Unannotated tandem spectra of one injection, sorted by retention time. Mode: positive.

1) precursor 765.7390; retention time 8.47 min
| m/z | rel. int. |
|---|---|
| 101.1187 | 3 |
| 102.1292 | 5 |
| 103.1330 | 4 |
| 117.0979 | 4 |
| 118.1221 | 67 |
| 184.0683 | 3 |
| 464.3704 | 3 |
| 580.5190 | 8 |
| 580.5406 | 23 |
| 630.6076 | 7 |
| 630.6290 | 4 |
| 648.6476 | 3 |
| 747.7200 | 4 |
| 765.7377 | 100 |

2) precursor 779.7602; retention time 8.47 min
| m/z | rel. int. |
|---|---|
| 132.1381 | 92 |
| 221.0478 | 5 |
| 697.6232 | 6 |
| 714.5659 | 5 |
| 726.6106 | 4 |
| 744.6221 | 31 |
| 779.7564 | 100 |

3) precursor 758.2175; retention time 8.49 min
| m/z | rel. int. |
|---|---|
| 147.0652 | 1 |
| 207.0306 | 1 |
| 221.0830 | 3 |
| 266.9962 | 1 |
| 281.0497 | 14 |
| 295.1013 | 1 |
| 326.9627 | 1 |
| 341.0159 | 7 |
| 355.0685 | 5 |
| 415.0350 | 4 |
| 429.0865 | 8 |
| 503.1033 | 13 |
| 741.1904 | 1 |
| 758.2169 | 100 |

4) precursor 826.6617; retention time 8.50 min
| m/z | rel. int. |
|---|---|
| 264.2695 | 2 |
| 278.2831 | 1 |
| 621.6100 | 1 |
| 621.6321 | 1 |
| 628.6358 | 1 |
| 643.5884 | 1 |
| 646.6489 | 6 |
| 664.6597 | 1 |
| 767.5902 | 12 |
| 808.7010 | 16 |
| 826.6636 | 100 |

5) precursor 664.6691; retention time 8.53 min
| m/z | rel. int. |
|---|---|
| 59.0645 | 9 |
| 132.1381 | 2 |
| 496.2643 | 4 |
| 549.4887 | 18 |
| 552.3336 | 5 |
| 577.4043 | 2 |
| 577.4246 | 2 |
| 608.3854 | 6 |
| 629.5228 | 4 |
| 629.5502 | 6 |
| 646.6233 | 9 |
| 647.4521 | 4 |
| 647.5415 | 2 |
| 664.6657 | 100 |

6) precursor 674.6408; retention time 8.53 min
| m/z | rel. int. |
|---|---|
| 262.2498 | 7 |
| 264.2666 | 11 |
| 290.2852 | 4 |
| 638.6214 | 8 |
| 656.6323 | 69 |
| 657.5771 | 7 |
| 674.6324 | 100 |

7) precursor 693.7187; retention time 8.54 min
| m/z | rel. int. |
|---|---|
| 88.1134 | 15 |
| 262.2532 | 20 |
| 282.2783 | 9 |
| 313.2711 | 18 |
| 314.2755 | 13 |
| 419.3612 | 9 |
| 578.5209 | 100 |
| 612.6013 | 17 |
| 630.6135 | 78 |
| 648.6235 | 26 |
| 648.6429 | 11 |
| 658.5847 | 57 |
| 676.5880 | 16 |
| 693.7128 | 39 |

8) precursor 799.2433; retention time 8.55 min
| m/z | rel. int. |
|---|---|
| 59.0614 | 8 |
| 59.0721 | 1 |
| 149.0269 | 4 |
| 392.2883 | 11 |
| 645.6021 | 4 |
| 658.5804 | 8 |
| 737.4424 | 3 |
| 739.4310 | 2 |
| 739.5615 | 2 |
| 799.2437 | 100 |

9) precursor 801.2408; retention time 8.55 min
| m/z | rel. int. |
|---|---|
| 59.0627 | 4 |
| 184.0715 | 1 |
| 328.2892 | 2 |
| 741.4261 | 9 |
| 801.2458 | 100 |

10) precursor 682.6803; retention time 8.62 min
| m/z | rel. int. |
|---|---|
| 59.0629 | 7 |
| 497.2669 | 4 |
| 553.3499 | 2 |
| 606.6053 | 3 |
| 608.3846 | 2 |
| 609.3923 | 6 |
| 609.4190 | 2 |
| 619.6179 | 13 |
| 624.6166 | 3 |
| 637.6246 | 6 |
| 665.4563 | 20 |
| 665.5816 | 3 |
| 672.6350 | 3 |
| 682.6807 | 100 |

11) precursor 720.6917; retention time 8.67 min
| m/z | rel. int. |
|---|---|
| 59.0634 | 6 |
| 184.0706 | 7 |
| 579.5297 | 17 |
| 601.5151 | 4 |
| 603.5373 | 4 |
| 605.5436 | 65 |
| 621.6310 | 5 |
| 703.5035 | 4 |
| 703.5342 | 4 |
| 720.6923 | 100 |

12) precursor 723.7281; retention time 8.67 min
| m/z | rel. int. |
|---|---|
| 59.0616 | 2 |
| 88.1136 | 22 |
| 249.2518 | 2 |
| 603.5186 | 2 |
| 608.5601 | 9 |
| 618.6182 | 24 |
| 625.5057 | 3 |
| 636.6254 | 7 |
| 650.6329 | 4 |
| 663.4265 | 3 |
| 663.4505 | 2 |
| 706.4944 | 12 |
| 706.5283 | 5 |
| 723.7286 | 100 |

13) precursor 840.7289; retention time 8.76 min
| m/z | rel. int. |
|---|---|
| 264.2679 | 14 |
| 642.6541 | 12 |
| 655.5632 | 16 |
| 660.6597 | 49 |
| 678.6717 | 7 |
| 699.6588 | 8 |
| 822.7148 | 100 |
| 840.7202 | 84 |

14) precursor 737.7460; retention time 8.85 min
| m/z | rel. int. |
|---|---|
| 88.1141 | 41 |
| 264.2690 | 6 |
| 614.6215 | 3 |
| 632.6317 | 36 |
| 650.6418 | 16 |
| 737.7448 | 100 |

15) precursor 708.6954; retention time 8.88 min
| m/z | rel. int. |
|---|---|
| 59.0643 | 31 |
| 264.2673 | 2 |
| 632.6289 | 12 |
| 650.6394 | 3 |
| 706.4250 | 2 |
| 708.6917 | 100 |

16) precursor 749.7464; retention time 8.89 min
| m/z | rel. int. |
|---|---|
| 264.2670 | 18 |
| 614.6199 | 8 |
| 632.6287 | 100 |
| 650.6387 | 39 |
| 749.7438 | 39 |

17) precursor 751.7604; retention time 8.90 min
| m/z | rel. int. |
|---|---|
| 88.1131 | 4 |
| 101.1084 | 4 |
| 102.1285 | 29 |
| 264.2668 | 5 |
| 265.2667 | 3 |
| 432.3439 | 2 |
| 632.6298 | 25 |
| 633.6319 | 6 |
| 634.6361 | 16 |
| 650.6416 | 11 |
| 651.6512 | 2 |
| 652.6459 | 7 |
| 710.3760 | 22 |
| 751.7576 | 100 |

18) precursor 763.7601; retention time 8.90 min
| m/z | rel. int. |
|---|---|
| 88.1129 | 21 |
| 184.0726 | 7 |
| 264.2683 | 3 |
| 447.3276 | 4 |
| 578.5023 | 2 |
| 578.5283 | 2 |
| 605.5430 | 2 |
| 632.6376 | 4 |
| 633.6354 | 2 |
| 658.6461 | 13 |
| 676.6635 | 10 |
| 681.5836 | 2 |
| 746.5860 | 2 |
| 763.7600 | 100 |

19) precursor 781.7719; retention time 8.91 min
| m/z | rel. int. |
|---|---|
| 132.1381 | 100 |
| 781.7694 | 98 |

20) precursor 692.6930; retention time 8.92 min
| m/z | rel. int. |
|---|---|
| 59.0641 | 9 |
| 577.5152 | 60 |
| 675.4986 | 3 |
| 692.6964 | 100 |

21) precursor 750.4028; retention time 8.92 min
| m/z | rel. int. |
|---|---|
| 709.3760 | 100 |
| 750.4030 | 20 |

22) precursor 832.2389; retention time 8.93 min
| m/z | rel. int. |
|---|---|
| 184.0726 | 5 |
| 221.0829 | 3 |
| 281.0505 | 6 |
| 295.1005 | 1 |
| 341.0143 | 2 |
| 355.0682 | 19 |
| 415.0357 | 2 |
| 429.0877 | 4 |
| 503.1038 | 3 |
| 577.1266 | 2 |
| 815.2112 | 1 |
| 832.2348 | 100 |

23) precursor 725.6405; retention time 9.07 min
| m/z | rel. int. |
|---|---|
| 59.0636 | 9 |
| 74.0976 | 1 |
| 335.1284 | 1 |
| 605.5497 | 1 |
| 627.5299 | 3 |
| 634.6414 | 1 |
| 648.6458 | 1 |
| 652.6528 | 8 |
| 665.4982 | 1 |
| 666.4722 | 1 |
| 666.4954 | 1 |
| 667.4337 | 1 |
| 723.3285 | 2 |
| 725.6320 | 100 |

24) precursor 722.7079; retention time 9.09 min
| m/z | rel. int. |
|---|---|
| 59.0640 | 9 |
| 264.2657 | 1 |
| 369.3454 | 1 |
| 421.3350 | 1 |
| 603.5422 | 1 |
| 607.5619 | 5 |
| 646.6473 | 3 |
| 664.6607 | 1 |
| 687.6225 | 1 |
| 704.6875 | 2 |
| 705.4943 | 3 |
| 705.5825 | 1 |
| 705.6102 | 2 |
| 722.7090 | 100 |

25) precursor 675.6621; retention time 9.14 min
| m/z | rel. int. |
|---|---|
| 360.3502 | 36 |
| 640.6235 | 100 |
| 658.6360 | 5 |
| 675.6607 | 11 |

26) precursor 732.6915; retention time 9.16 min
| m/z | rel. int. |
|---|---|
| 74.0987 | 6 |
| 88.1132 | 9 |
| 184.0729 | 16 |
| 337.2400 | 1 |
| 696.5823 | 2 |
| 715.5970 | 1 |
| 715.6473 | 1 |
| 732.6978 | 100 |

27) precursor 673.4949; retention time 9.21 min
| m/z | rel. int. |
|---|---|
| 358.3375 | 19 |
| 638.6104 | 100 |
| 656.6218 | 5 |

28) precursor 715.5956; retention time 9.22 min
| m/z | rel. int. |
|---|---|
| 59.0631 | 3 |
| 165.0900 | 31 |
| 269.2249 | 5 |
| 429.3700 | 12 |
| 499.4127 | 9 |
| 697.5876 | 11 |
| 715.5992 | 100 |

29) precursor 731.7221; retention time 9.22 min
| m/z | rel. int. |
|---|---|
| 74.0987 | 19 |
| 184.0724 | 7 |
| 369.3594 | 1 |
| 575.5037 | 2 |
| 576.5171 | 1 |
| 601.5248 | 4 |
| 640.6232 | 2 |
| 696.4703 | 2 |
| 696.6250 | 3 |
| 696.6499 | 2 |
| 713.6774 | 4 |
| 714.6033 | 2 |
| 714.6375 | 8 |
| 731.7273 | 100 |

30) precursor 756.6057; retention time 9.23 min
| m/z | rel. int. |
|---|---|
| 337.2404 | 10 |
| 397.2871 | 1 |
| 416.3115 | 1 |
| 551.4958 | 1 |
| 696.5814 | 22 |
| 721.6566 | 1 |
| 739.6541 | 3 |
| 756.6005 | 100 |

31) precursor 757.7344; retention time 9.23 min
| m/z | rel. int. |
|---|---|
| 83.0873 | 1 |
| 100.1129 | 20 |
| 282.2766 | 1 |
| 337.2414 | 3 |
| 338.2477 | 3 |
| 697.5859 | 10 |
| 740.6668 | 2 |
| 755.2913 | 1 |
| 757.7394 | 100 |

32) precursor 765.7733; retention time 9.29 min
| m/z | rel. int. |
|---|---|
| 59.0642 | 1 |
| 88.1133 | 20 |
| 264.2690 | 2 |
| 579.5299 | 1 |
| 580.5385 | 4 |
| 642.6579 | 1 |
| 660.6631 | 16 |
| 678.6760 | 7 |
| 707.5363 | 1 |
| 765.7783 | 100 |

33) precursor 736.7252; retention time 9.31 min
| m/z | rel. int. |
|---|---|
| 59.0633 | 7 |
| 178.9999 | 3 |
| 431.2809 | 6 |
| 449.2889 | 1 |
| 467.4079 | 5 |
| 491.4105 | 1 |
| 495.4376 | 2 |
| 519.4379 | 3 |
| 660.6636 | 3 |
| 678.6772 | 1 |
| 683.5610 | 3 |
| 701.5729 | 19 |
| 719.5850 | 7 |
| 736.7220 | 100 |

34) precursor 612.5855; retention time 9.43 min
| m/z | rel. int. |
|---|---|
| 311.2950 | 18 |
| 313.2726 | 7 |
| 339.2894 | 5 |
| 339.3211 | 19 |
| 353.3416 | 30 |
| 367.3530 | 29 |
| 381.3731 | 12 |
| 487.0758 | 8 |
| 493.4897 | 20 |
| 507.4962 | 7 |
| 577.5143 | 38 |
| 594.5024 | 5 |
| 595.5687 | 10 |
| 612.5922 | 100 |

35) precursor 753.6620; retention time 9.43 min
| m/z | rel. int. |
|---|---|
| 59.0641 | 7 |
| 74.0970 | 1 |
| 88.1100 | 1 |
| 389.3021 | 1 |
| 395.3250 | 1 |
| 413.2621 | 1 |
| 612.5441 | 2 |
| 693.5285 | 4 |
| 753.6672 | 100 |

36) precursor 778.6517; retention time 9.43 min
| m/z | rel. int. |
|---|---|
| 221.0490 | 17 |
| 237.0420 | 6 |
| 461.2944 | 6 |
| 473.3290 | 28 |
| 491.3351 | 5 |
| 713.5654 | 5 |
| 725.6159 | 7 |
| 731.5884 | 6 |
| 743.6201 | 100 |
| 761.6343 | 16 |
| 778.6573 | 92 |

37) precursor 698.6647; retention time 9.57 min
| m/z | rel. int. |
|---|---|
| 313.2718 | 14 |
| 425.3958 | 18 |
| 453.4251 | 5 |
| 663.6224 | 100 |
| 698.6618 | 34 |

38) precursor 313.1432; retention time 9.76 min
| m/z | rel. int. |
|---|---|
| 59.0646 | 7 |
| 88.1173 | 5 |
| 91.0547 | 65 |
| 101.1017 | 4 |
| 149.0227 | 100 |
| 167.1401 | 5 |
| 205.0842 | 27 |
| 254.1495 | 7 |
| 295.2022 | 16 |
| 296.1338 | 4 |
| 296.1840 | 5 |
| 296.2315 | 14 |
| 313.1455 | 42 |

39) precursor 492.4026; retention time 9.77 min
| m/z | rel. int. |
|---|---|
| 102.1284 | 100 |
| 251.0468 | 7 |
| 307.1094 | 9 |
| 325.2162 | 5 |
| 363.1723 | 26 |
| 391.2909 | 7 |
| 411.0963 | 6 |
| 419.2333 | 22 |
| 475.2946 | 31 |
| 492.3998 | 70 |

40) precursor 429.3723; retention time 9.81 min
| m/z | rel. int. |
|---|---|
| 59.0647 | 2 |
| 88.1154 | 3 |
| 149.0972 | 2 |
| 163.1108 | 3 |
| 165.0893 | 21 |
| 177.0903 | 3 |
| 191.1076 | 2 |
| 201.1243 | 2 |
| 205.1219 | 3 |
| 219.1370 | 2 |
| 233.1560 | 2 |
| 303.2338 | 3 |
| 383.3272 | 5 |
| 429.3716 | 100 |

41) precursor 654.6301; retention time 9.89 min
| m/z | rel. int. |
|---|---|
| 88.1155 | 5 |
| 353.3412 | 8 |
| 367.3535 | 51 |
| 381.3700 | 61 |
| 395.3886 | 97 |
| 409.3993 | 34 |
| 535.5389 | 100 |
| 637.6194 | 15 |

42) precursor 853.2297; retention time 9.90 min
| m/z | rel. int. |
|---|---|
| 547.7400 | 3 |
| 548.7728 | 25 |
| 549.7727 | 15 |
| 611.8813 | 2 |
| 612.8885 | 17 |
| 613.8860 | 8 |
| 853.2262 | 100 |

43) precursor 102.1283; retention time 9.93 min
| m/z | rel. int. |
|---|---|
| 58.0692 | 44 |
| 60.0484 | 45 |
| 60.0848 | 21 |
| 72.0837 | 8 |
| 74.0993 | 31 |
| 102.1289 | 100 |

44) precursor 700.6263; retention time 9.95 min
| m/z | rel. int. |
|---|---|
| 143.0142 | 14 |
| 413.3037 | 33 |
| 427.3932 | 10 |
| 580.5270 | 9 |
| 602.5042 | 8 |
| 602.5292 | 10 |
| 683.5959 | 100 |
| 700.6295 | 72 |

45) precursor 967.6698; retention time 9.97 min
| m/z | rel. int. |
|---|---|
| 88.1141 | 8 |
| 885.6725 | 100 |

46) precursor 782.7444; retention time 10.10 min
| m/z | rel. int. |
|---|---|
| 495.4358 | 18 |
| 509.4542 | 100 |
| 523.4695 | 75 |
| 537.4854 | 91 |
| 551.5010 | 21 |
| 565.5179 | 9 |

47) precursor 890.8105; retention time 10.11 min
| m/z | rel. int. |
|---|---|
| 59.0639 | 1 |
| 88.1134 | 13 |
| 602.8087 | 1 |
| 887.9666 | 1 |
| 890.8058 | 100 |

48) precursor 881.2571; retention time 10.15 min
| m/z | rel. int. |
|---|---|
| 576.7984 | 12 |
| 577.8085 | 13 |
| 578.8093 | 9 |
| 579.8196 | 8 |
| 580.8251 | 6 |
| 581.8290 | 2 |
| 608.8328 | 1 |
| 608.8601 | 7 |
| 609.8580 | 6 |
| 609.8812 | 1 |
| 610.8685 | 4 |
| 611.8698 | 3 |
| 612.8951 | 3 |
| 881.2540 | 100 |

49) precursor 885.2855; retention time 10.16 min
| m/z | rel. int. |
|---|---|
| 579.8157 | 3 |
| 580.8280 | 34 |
| 581.8331 | 21 |
| 582.8396 | 2 |
| 612.8825 | 19 |
| 613.8844 | 11 |
| 885.2855 | 100 |

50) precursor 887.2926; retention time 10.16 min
| m/z | rel. int. |
|---|---|
| 581.8323 | 17 |
| 582.8351 | 35 |
| 583.8380 | 2 |
| 613.8884 | 9 |
| 614.8890 | 18 |
| 887.2938 | 100 |

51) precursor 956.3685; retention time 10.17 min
| m/z | rel. int. |
|---|---|
| 59.0615 | 1 |
| 88.1135 | 11 |
| 102.1268 | 2 |
| 291.2303 | 1 |
| 896.1761 | 2 |
| 927.7283 | 3 |
| 927.7509 | 13 |
| 939.7361 | 7 |
| 939.7744 | 5 |
| 956.3748 | 100 |

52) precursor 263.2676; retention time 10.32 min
| m/z | rel. int. |
|---|---|
| 86.0978 | 14 |
| 132.1387 | 100 |
| 263.2681 | 26 |

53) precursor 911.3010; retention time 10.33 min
| m/z | rel. int. |
|---|---|
| 605.8434 | 2 |
| 606.8463 | 17 |
| 607.8517 | 15 |
| 608.8568 | 16 |
| 609.8633 | 13 |
| 610.8708 | 12 |
| 611.8712 | 8 |
| 612.8823 | 5 |
| 613.8928 | 2 |
| 911.3036 | 100 |

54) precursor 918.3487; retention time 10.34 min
| m/z | rel. int. |
|---|---|
| 611.9072 | 5 |
| 612.8808 | 33 |
| 613.8864 | 97 |
| 614.8948 | 33 |
| 615.5184 | 4 |
| 615.8915 | 7 |
| 918.3435 | 100 |

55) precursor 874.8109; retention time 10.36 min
| m/z | rel. int. |
|---|---|
| 549.4858 | 15 |
| 551.5010 | 31 |
| 573.4838 | 7 |
| 575.4991 | 96 |
| 577.5151 | 85 |
| 601.5153 | 100 |
| 603.5314 | 46 |
| 629.5468 | 9 |
| 839.7440 | 7 |
| 857.7534 | 30 |

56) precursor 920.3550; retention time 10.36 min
| m/z | rel. int. |
|---|---|
| 612.8842 | 3 |
| 613.8876 | 32 |
| 614.8903 | 55 |
| 615.8931 | 57 |
| 616.9000 | 6 |
| 920.3447 | 100 |

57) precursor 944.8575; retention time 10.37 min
| m/z | rel. int. |
|---|---|
| 88.0763 | 1 |
| 88.1137 | 20 |
| 944.8549 | 100 |

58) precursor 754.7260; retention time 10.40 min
| m/z | rel. int. |
|---|---|
| 453.4284 | 14 |
| 481.4572 | 100 |
| 495.4330 | 9 |
| 509.4887 | 32 |
| 537.5247 | 9 |
| 551.4970 | 11 |
| 579.5277 | 7 |
| 737.7011 | 21 |
| 754.7230 | 39 |

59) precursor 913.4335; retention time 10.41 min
| m/z | rel. int. |
|---|---|
| 607.8505 | 9 |
| 608.8586 | 86 |
| 609.8655 | 100 |
| 610.8708 | 85 |
| 611.8780 | 59 |
| 612.8831 | 36 |
| 613.8881 | 16 |

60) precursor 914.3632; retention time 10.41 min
| m/z | rel. int. |
|---|---|
| 608.8572 | 11 |
| 609.8632 | 91 |
| 610.8701 | 100 |
| 611.8762 | 81 |
| 612.8824 | 49 |
| 613.8873 | 21 |
| 614.8855 | 4 |

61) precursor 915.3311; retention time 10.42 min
| m/z | rel. int. |
|---|---|
| 609.8629 | 8 |
| 610.8687 | 47 |
| 611.8751 | 50 |
| 612.8812 | 38 |
| 613.8878 | 17 |
| 614.8915 | 3 |
| 915.3250 | 100 |

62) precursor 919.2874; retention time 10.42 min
| m/z | rel. int. |
|---|---|
| 612.8816 | 8 |
| 613.8874 | 74 |
| 614.8912 | 100 |
| 615.8970 | 12 |

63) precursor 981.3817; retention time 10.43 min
| m/z | rel. int. |
|---|---|
| 88.1125 | 12 |
| 355.0567 | 3 |
| 699.5386 | 2 |
| 921.2904 | 7 |
| 922.2955 | 14 |
| 923.3033 | 46 |
| 963.7285 | 2 |
| 981.3840 | 100 |

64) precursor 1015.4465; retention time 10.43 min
| m/z | rel. int. |
|---|---|
| 115.0835 | 9 |
| 116.1432 | 100 |
| 117.0997 | 12 |
| 921.3060 | 16 |
| 930.7549 | 24 |
| 930.7798 | 21 |
| 933.7383 | 16 |
| 933.7815 | 16 |
| 933.8303 | 8 |
| 955.2668 | 8 |
| 955.6965 | 9 |
| 955.7221 | 26 |
| 957.7590 | 14 |
| 971.7473 | 15 |

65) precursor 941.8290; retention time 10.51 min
| m/z | rel. int. |
|---|---|
| 59.0635 | 3 |
| 592.5361 | 1 |
| 618.5494 | 1 |
| 641.5427 | 1 |
| 642.5473 | 1 |
| 653.5400 | 1 |
| 654.5507 | 1 |
| 856.7409 | 17 |
| 881.7525 | 4 |
| 883.7712 | 2 |
| 924.8063 | 3 |
| 941.8217 | 100 |

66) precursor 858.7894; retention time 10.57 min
| m/z | rel. int. |
|---|---|
| 509.4901 | 22 |
| 535.5058 | 10 |
| 537.5219 | 8 |
| 559.5046 | 5 |
| 563.5371 | 9 |
| 575.5016 | 4 |
| 585.5198 | 17 |
| 587.5361 | 16 |
| 589.5539 | 5 |
| 599.5023 | 10 |
| 601.5111 | 5 |
| 613.5526 | 14 |
| 841.7593 | 27 |
| 858.7813 | 100 |

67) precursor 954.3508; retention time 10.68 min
| m/z | rel. int. |
|---|---|
| 315.2662 | 10 |
| 577.5171 | 14 |
| 601.5161 | 9 |
| 603.5353 | 27 |
| 605.5479 | 59 |
| 627.5335 | 19 |
| 629.5495 | 22 |
| 631.5623 | 21 |
| 653.5486 | 71 |
| 655.5614 | 89 |
| 657.5820 | 8 |
| 681.5756 | 48 |
| 937.8160 | 100 |
| 954.3526 | 63 |

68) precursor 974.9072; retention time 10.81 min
| m/z | rel. int. |
|---|---|
| 88.1132 | 10 |
| 580.5364 | 3 |
| 871.7583 | 1 |
| 872.7748 | 13 |
| 873.7803 | 32 |
| 889.7299 | 2 |
| 974.9055 | 100 |

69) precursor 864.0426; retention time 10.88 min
| m/z | rel. int. |
|---|---|
| 538.5242 | 6 |
| 563.5383 | 47 |
| 564.5420 | 91 |
| 577.5159 | 9 |
| 578.5193 | 17 |
| 589.5536 | 43 |
| 590.5570 | 100 |
| 591.5689 | 5 |
| 592.5738 | 13 |
| 604.5334 | 10 |
| 618.5886 | 5 |
| 846.7949 | 31 |

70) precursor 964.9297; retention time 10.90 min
| m/z | rel. int. |
|---|---|
| 589.5521 | 22 |
| 591.5699 | 9 |
| 613.5496 | 14 |
| 615.5667 | 41 |
| 617.5848 | 51 |
| 639.5698 | 14 |
| 641.5812 | 13 |
| 643.6034 | 9 |
| 665.5799 | 9 |
| 677.5440 | 12 |
| 679.5602 | 20 |
| 691.5977 | 10 |
| 705.5778 | 10 |
| 947.8343 | 100 |

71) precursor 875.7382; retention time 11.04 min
| m/z | rel. int. |
|---|---|
| 165.0909 | 26 |
| 429.3714 | 99 |
| 447.3833 | 11 |
| 690.6411 | 9 |
| 788.6135 | 4 |
| 857.7294 | 11 |
| 875.7493 | 100 |

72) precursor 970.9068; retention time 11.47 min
| m/z | rel. int. |
|---|---|
| 601.5142 | 8 |
| 603.5328 | 3 |
| 619.5989 | 5 |
| 645.6150 | 3 |
| 647.6285 | 31 |
| 671.6307 | 6 |
| 673.6431 | 6 |
| 697.6434 | 53 |
| 699.6606 | 6 |
| 953.8817 | 27 |
| 970.9039 | 100 |

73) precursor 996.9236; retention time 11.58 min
| m/z | rel. int. |
|---|---|
| 621.6127 | 2 |
| 627.5297 | 4 |
| 629.5444 | 2 |
| 645.6144 | 2 |
| 647.6293 | 23 |
| 653.5449 | 2 |
| 673.6438 | 6 |
| 675.6585 | 5 |
| 697.6437 | 5 |
| 699.6591 | 3 |
| 723.6606 | 20 |
| 725.6764 | 3 |
| 979.8976 | 26 |
| 996.9219 | 100 |

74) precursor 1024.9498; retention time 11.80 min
| m/z | rel. int. |
|---|---|
| 627.5355 | 1 |
| 647.6314 | 5 |
| 655.5635 | 4 |
| 673.6490 | 8 |
| 675.6625 | 15 |
| 697.6556 | 1 |
| 701.6725 | 3 |
| 723.6633 | 5 |
| 725.6835 | 6 |
| 727.6976 | 1 |
| 751.6932 | 14 |
| 753.7035 | 1 |
| 1007.9355 | 23 |
| 1024.9508 | 100 |

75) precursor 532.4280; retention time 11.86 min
| m/z | rel. int. |
|---|---|
| 143.0157 | 23 |
| 329.2128 | 29 |
| 515.4080 | 100 |
| 532.4359 | 33 |

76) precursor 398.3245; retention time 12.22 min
| m/z | rel. int. |
|---|---|
| 88.1139 | 70 |
| 102.1287 | 44 |
| 116.1431 | 9 |
| 132.1370 | 3 |
| 269.0313 | 4 |
| 316.1782 | 3 |
| 338.9634 | 4 |
| 357.1458 | 14 |
| 363.2433 | 4 |
| 363.3223 | 7 |
| 381.2610 | 8 |
| 381.3344 | 12 |
| 381.3719 | 6 |
| 398.3200 | 100 |

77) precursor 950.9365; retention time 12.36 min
| m/z | rel. int. |
|---|---|
| 537.5201 | 4 |
| 565.5535 | 4 |
| 579.5330 | 9 |
| 649.6456 | 30 |
| 677.6771 | 100 |
| 933.9161 | 12 |
| 950.9423 | 59 |

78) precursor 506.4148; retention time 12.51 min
| m/z | rel. int. |
|---|---|
| 88.1133 | 25 |
| 116.1435 | 100 |
| 506.4191 | 47 |

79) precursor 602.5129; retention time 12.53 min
| m/z | rel. int. |
|---|---|
| 88.1132 | 41 |
| 414.2650 | 2 |
| 602.5142 | 100 |

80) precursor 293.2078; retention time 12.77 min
| m/z | rel. int. |
|---|---|
| 88.1133 | 22 |
| 102.1283 | 62 |
| 172.9877 | 11 |
| 237.1110 | 4 |
| 275.2004 | 3 |
| 293.2083 | 100 |

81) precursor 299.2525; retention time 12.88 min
| m/z | rel. int. |
|---|---|
| 59.0641 | 6 |
| 88.1139 | 13 |
| 96.9512 | 12 |
| 130.9384 | 74 |
| 153.0131 | 7 |
| 187.0007 | 100 |
| 217.0825 | 8 |
| 238.9365 | 6 |
| 243.0630 | 40 |
| 263.2374 | 7 |
| 264.2387 | 6 |
| 281.2479 | 15 |
| 282.2795 | 11 |
| 299.2528 | 25 |

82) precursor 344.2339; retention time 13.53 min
| m/z | rel. int. |
|---|---|
| 88.1131 | 9 |
| 98.9846 | 9 |
| 133.0866 | 4 |
| 174.9919 | 8 |
| 215.0257 | 6 |
| 250.9991 | 8 |
| 327.0074 | 22 |
| 327.0767 | 100 |
| 327.2010 | 30 |
| 344.2296 | 27 |

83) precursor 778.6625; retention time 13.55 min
| m/z | rel. int. |
|---|---|
| 116.1436 | 10 |
| 221.0464 | 16 |
| 237.0425 | 5 |
| 461.2929 | 6 |
| 473.3283 | 28 |
| 491.3374 | 5 |
| 725.6111 | 10 |
| 731.5848 | 5 |
| 743.6185 | 97 |
| 761.6337 | 18 |
| 778.6547 | 100 |

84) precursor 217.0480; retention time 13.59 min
| m/z | rel. int. |
|---|---|
| 59.0637 | 16 |
| 98.9762 | 85 |
| 111.0450 | 6 |
| 116.1438 | 28 |
| 137.0578 | 7 |
| 155.0688 | 9 |
| 157.0178 | 13 |
| 158.0116 | 100 |
| 173.0802 | 6 |
| 175.9843 | 16 |
| 182.0819 | 6 |
| 200.0943 | 8 |
| 200.1307 | 15 |
| 217.0467 | 35 |

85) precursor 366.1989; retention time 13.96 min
| m/z | rel. int. |
|---|---|
| 88.1127 | 63 |
| 201.0453 | 9 |
| 279.0922 | 100 |
| 331.2543 | 5 |
| 366.1985 | 38 |

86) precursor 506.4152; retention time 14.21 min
| m/z | rel. int. |
|---|---|
| 88.1133 | 31 |
| 116.1436 | 100 |
| 506.4195 | 58 |

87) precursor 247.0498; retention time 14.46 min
| m/z | rel. int. |
|---|---|
| 127.9555 | 49 |
| 132.1373 | 11 |
| 169.9659 | 100 |
| 186.9922 | 69 |
| 187.9776 | 5 |
| 230.0243 | 5 |
| 230.1438 | 6 |
| 247.0494 | 18 |

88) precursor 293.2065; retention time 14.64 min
| m/z | rel. int. |
|---|---|
| 88.1133 | 26 |
| 102.1285 | 73 |
| 172.9866 | 9 |
| 210.1577 | 3 |
| 233.0713 | 4 |
| 237.1118 | 4 |
| 275.2006 | 5 |
| 293.2088 | 100 |

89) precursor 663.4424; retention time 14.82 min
| m/z | rel. int. |
|---|---|
| 102.1290 | 2 |
| 439.1984 | 4 |
| 495.2644 | 18 |
| 551.3265 | 18 |
| 562.3958 | 6 |
| 576.4152 | 8 |
| 603.2422 | 1 |
| 607.3865 | 24 |
| 663.4500 | 100 |

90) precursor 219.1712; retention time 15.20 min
| m/z | rel. int. |
|---|---|
| 54.9889 | 5 |
| 98.9762 | 100 |
| 158.9962 | 26 |
| 159.0320 | 35 |
| 203.1427 | 6 |
| 219.1740 | 35 |

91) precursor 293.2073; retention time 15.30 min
| m/z | rel. int. |
|---|---|
| 88.1130 | 24 |
| 102.1283 | 65 |
| 172.9866 | 8 |
| 233.0362 | 3 |
| 233.0706 | 3 |
| 237.1108 | 5 |
| 275.2013 | 4 |
| 293.2077 | 100 |

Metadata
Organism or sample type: Homo sapiens
Strain: GSC 8-11
Genotype: ACADM knockdown (shACADM4)
Material: cultured cells
Dataset: Metabolomics Workbench ST000819 - GNPS - Looking for changes in lipid levels with knock out of ACADM (shACADM) (part II)
Repository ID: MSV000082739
